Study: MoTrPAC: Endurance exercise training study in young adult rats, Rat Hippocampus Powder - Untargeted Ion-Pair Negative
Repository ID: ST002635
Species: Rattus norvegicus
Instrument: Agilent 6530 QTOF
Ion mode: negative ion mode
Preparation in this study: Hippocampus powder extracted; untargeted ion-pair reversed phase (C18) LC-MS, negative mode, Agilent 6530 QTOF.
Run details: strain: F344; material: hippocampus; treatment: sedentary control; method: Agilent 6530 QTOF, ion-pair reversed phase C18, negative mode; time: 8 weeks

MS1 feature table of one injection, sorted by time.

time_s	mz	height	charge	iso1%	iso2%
411	905.132	4.3e3	-	-	-
411	1114.238	4.3e3	-	-	-
411	841.095	3.1e3	1	42	67
411	128.036	2.3e3	-	-	-
411	1092.256	2.3e3	2	96	-
411	1189.758	2.2e3	-	-	-
411	160.008	1.8e3	-	-	-
411	1066.225	1.8e3	2	73	-
411	1116.236	1.8e3	-	-	-
411	1152.745	1.6e3	-	-	-
411	967.208	1.6e3	-	-	-
411	1103.245	1.6e3	2	141	-
411	1148.178	1.4e3	-	-	-
411	177.035	1.4e3	-	-	-
411	785.175	1.1e3	-	-	-
412	288.066	3.0e3	-	-	-
412	1084.776	2.5e3	2	133	-
412	666.075	2.1e3	-	-	-
412	325.992	2.1e3	-	-	-
412	1181.772	2.0e3	-	-	-
412	739.041	1.8e3	-	-	-
412	1142.251	1.7e3	-	-	-
412	1172.160	1.7e3	-	-	-
412	1178.763	1.6e3	2	111	-
413	406.002	5.7e3	-	-	-
413	1073.786	4.8e3	2	104	-
413	1040.202	3.8e3	1	44	30
413	1122.774	3.5e3	2	101	-
413	920.245	3.3e3	1	46	-
413	1133.763	3.1e3	2	102	-
413	143.047	2.3e3	-	-	-
413	741.039	2.2e3	-	-	-
413	1038.201	1.5e3	-	-	-
413	310.077	1.5e3	-	-	-
413	1095.761	1.3e3	-	-	-
413	1018.226	1.2e3	-	-	-
414	652.112	5.3e3	-	-	-
414	1115.237	2.3e3	-	-	-
414	254.078	2.0e3	-	-	-
414	197.057	1.9e3	-	-	-
